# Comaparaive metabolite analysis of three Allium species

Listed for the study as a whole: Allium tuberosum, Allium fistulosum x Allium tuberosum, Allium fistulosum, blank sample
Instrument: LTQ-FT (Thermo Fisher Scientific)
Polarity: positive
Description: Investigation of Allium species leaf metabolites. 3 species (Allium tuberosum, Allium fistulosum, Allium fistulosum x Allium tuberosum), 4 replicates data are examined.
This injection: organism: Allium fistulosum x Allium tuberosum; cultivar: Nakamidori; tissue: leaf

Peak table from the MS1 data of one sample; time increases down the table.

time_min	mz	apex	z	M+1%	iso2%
54.38	1072.316	3.5e4	-	-	-
54.38	797.166	3.3e4	-	-	-
54.38	1022.224	2.6e4	-	-	-
54.38	1079.269	1.8e4	-	-	-
54.41	790.252	5.1e4	-	-	-
54.41	792.446	1.5e4	-	-	-
54.41	1040.324	1.4e4	-	-	-
54.44	827.496	6.0e4	1	51	-
54.44	822.542	2.9e4	-	-	-
54.44	813.376	2.7e4	-	-	-
54.44	866.268	2.6e4	-	-	-
54.44	1146.337	1.4e4	-	-	-
54.47	469.355	7.6e4	-	-	-
54.47	1074.315	2.9e4	-	-	-
54.47	380.028	2.2e4	-	-	-
54.53	565.406	3.2e4	-	-	-
54.53	1001.294	2.7e4	1	54	-
54.53	1495.701	1.5e4	-	-	-
54.53	615.500	1.4e4	-	-	-
54.55	600.404	8.7e4	1	24	-
54.55	1147.337	1.6e4	-	-	-
54.55	599.371	1.5e4	-	-	-
54.55	615.395	1.5e4	-	-	-
54.58	601.427	5.8e4	1	52	-
54.58	1209.709	2.9e4	1	78	-
54.58	613.168	2.6e4	-	-	-
54.58	723.146	1.9e4	-	-	-
54.58	280.249	1.6e4	-	-	-
54.61	1110.632	2.3e4	2	112	-
54.61	701.401	1.6e4	-	-	-
54.64	792.248	2.1e4	-	-	-
54.64	642.224	1.6e4	-	-	-
54.67	644.209	3.7e4	-	-	-
54.70	308.001	3.2e4	-	-	-
54.70	1126.696	3.0e4	-	-	-
54.70	1148.335	1.5e4	-	-	-
54.73	642.201	2.3e4	-	-	-
54.73	1399.819	1.6e4	1	77	-
54.76	822.578	3.0e4	-	-	-
54.76	1115.341	1.5e4	-	-	-
54.79	808.562	5.8e4	1	43	-
54.79	773.524	4.9e4	-	-	-
54.79	628.186	4.4e4	-	-	-
54.79	649.127	3.7e4	1	35	-
54.79	1206.187	1.5e4	-	-	-
54.82	813.517	3.4e4	1	45	-
54.82	701.400	1.6e4	-	-	-
54.82	642.224	1.4e4	-	-	-
54.85	1139.698	2.3e4	-	-	-
54.88	759.576	4.1e4	-	-	-
54.88	631.193	2.5e4	-	-	-
54.88	774.528	2.4e4	-	-	-
54.88	642.201	2.0e4	-	-	-
54.88	629.185	1.6e4	-	-	-
54.91	470.359	2.4e4	-	-	-
54.94	780.557	5.4e4	-	-	-
54.94	1139.623	3.9e4	-	-	-
54.94	783.577	3.9e4	-	-	-
54.94	756.558	3.9e4	1	64	38
54.94	852.253	3.1e4	1	55	-
54.94	539.622	1.4e4	-	-	-
54.97	1123.648	1.0e5	-	-	-
54.97	610.296	3.4e4	-	-	-
54.97	1253.541	2.1e4	1	91	-
54.97	702.202	2.0e4	-	-	-
54.97	630.182	2.0e4	-	-	-
54.97	779.233	1.6e4	-	-	-
54.97	965.303	1.4e4	-	-	-
54.97	816.217	1.4e4	-	-	-
55.03	269.808	1.4e4	-	-	-
55.06	376.028	2.8e4	-	-	-
55.06	378.025	1.9e4	-	-	-
55.06	609.322	1.7e4	-	-	-
55.08	378.028	6.6e4	-	-	-
55.08	812.421	4.0e4	-	-	-
55.08	852.395	2.0e4	-	-	-
55.11	376.042	8.3e4	1	14	79
55.11	235.183	8.2e4	-	-	-
55.11	553.930	2.6e4	-	-	-
55.11	235.185	1.9e4	-	-	-
55.11	415.700	1.8e4	-	-	-
55.14	1080.222	2.9e4	3	164	-
55.14	571.330	2.0e4	-	-	-
55.14	820.156	1.8e4	-	-	-
55.14	1081.559	1.8e4	-	-	-
55.14	1495.705	1.5e4	-	-	-
55.16	811.378	3.8e4	-	-	-
55.16	609.313	3.1e4	-	-	-
55.16	820.405	1.9e4	-	-	-
55.19	547.937	2.5e4	-	-	-
55.19	309.993	2.3e4	-	-	-
55.21	820.657	1.4e4	-	-	-
55.24	265.954	2.7e4	-	-	-
55.24	484.980	1.8e4	-	-	-
55.26	309.004	7.2e4	-	-	-
55.26	482.981	5.1e4	-	-	-
55.26	674.133	1.6e4	-	-	-
55.29	415.198	2.1e4	-	-	-
55.29	812.975	1.9e4	-	-	-
55.29	1115.021	1.7e4	-	-	-
55.29	478.981	1.6e4	-	-	-
55.31	813.997	4.4e4	-	-	-
55.31	308.005	4.2e4	-	-	-
55.31	376.035	1.6e4	-	-	-
55.33	819.004	2.3e4	-	-	-
55.33	905.923	1.9e4	-	-	-
55.33	609.230	1.5e4	-	-	-
55.36	610.295	6.3e4	-	-	-
55.36	265.954	5.7e4	-	-	-
55.36	267.951	4.2e4	-	-	-
55.36	841.377	1.8e4	-	-	-
55.36	816.939	1.8e4	-	-	-
55.36	309.991	1.6e4	-	-	-
55.36	819.972	1.5e4	-	-	-
55.36	818.940	1.5e4	-	-	-
55.36	269.948	1.4e4	-	-	-
55.38	479.991	1.9e4	-	-	-
55.41	236.184	6.4e4	-	-	-
55.41	821.986	2.5e4	1	56	-
55.41	812.977	2.1e4	-	-	-
55.43	553.932	2.8e4	-	-	-
55.43	553.254	2.2e4	3	59	-
55.43	535.273	1.4e4	-	-	-
55.46	818.969	3.0e4	-	-	-
55.51	235.183	3.8e4	-	-	-
55.53	307.997	3.3e4	-	-	-
55.58	814.943	1.5e4	-	-	-
55.60	265.954	7.2e4	-	-	-
55.60	267.951	6.3e4	-	-	-
55.60	415.198	1.8e4	-	-	-
55.60	819.911	1.4e4	2	71	-
55.65	1101.667	3.0e4	-	-	-
55.68	267.952	5.7e4	-	-	-
55.70	376.038	9.1e4	-	-	-
55.73	265.954	7.4e4	-	-	-
55.73	541.283	2.3e4	-	-	-
55.73	1102.669	2.0e4	-	-	-
55.73	626.346	1.8e4	-	-	-
55.73	609.220	1.7e4	-	-	-
55.73	821.902	1.6e4	-	-	-
55.73	811.343	1.4e4	-	-	-
55.85	810.319	1.5e4	-	-	-
55.87	265.955	5.4e4	-	-	-
55.92	307.994	2.7e4	1	31	89
55.92	810.473	1.6e4	-	-	-
55.95	1362.267	2.7e4	-	-	-
55.95	1101.734	1.7e4	-	-	-
56.02	609.241	5.6e4	-	-	-
56.02	548.272	1.8e4	-	-	-
56.02	819.918	1.5e4	-	-	-
56.04	265.954	8.4e4	-	-	-
56.14	376.039	1.0e5	1	10	-
56.14	313.992	3.1e4	-	-	-
56.14	816.971	3.0e4	-	-	-
56.14	541.283	2.5e4	-	-	-
56.14	415.449	2.2e4	-	-	-
56.14	534.939	2.2e4	-	-	-
56.14	821.402	1.9e4	-	-	-
56.14	269.948	1.8e4	-	-	-
56.14	830.895	1.6e4	-	-	-
56.17	610.296	5.5e4	1	23	-
56.17	380.033	3.6e4	-	-	-
56.17	553.932	2.9e4	-	-	-
56.17	812.977	1.5e4	-	-	-
56.19	553.254	1.4e4	-	-	-
56.22	236.184	4.4e4	-	-	-
56.29	376.040	8.0e4	-	-	-
56.32	267.952	5.5e4	-	-	-
56.39	376.039	9.2e4	-	-	-
56.39	265.954	8.7e4	-	-	-
56.39	267.951	7.3e4	-	-	-
56.39	415.199	1.9e4	-	-	-
56.39	540.605	1.7e4	3	92	-
56.42	844.462	1.8e4	-	-	-
56.42	1102.740	1.5e4	-	-	-
56.44	818.968	1.8e4	-	-	-
56.47	811.376	3.2e4	-	-	-
56.47	609.314	2.6e4	-	-	-
56.54	310.001	4.9e4	-	-	-
56.59	311.001	1.0e5	-	-	-
56.62	309.005	9.3e4	-	-	-
56.62	811.387	3.7e4	-	-	-
56.62	313.993	3.0e4	-	-	-
56.62	811.942	1.7e4	-	-	-
56.64	376.039	9.0e4	-	-	-
56.64	236.184	5.5e4	-	-	-
56.67	312.000	2.0e4	-	-	-
56.74	309.006	6.0e4	-	-	-
56.82	380.033	3.1e4	-	-	-
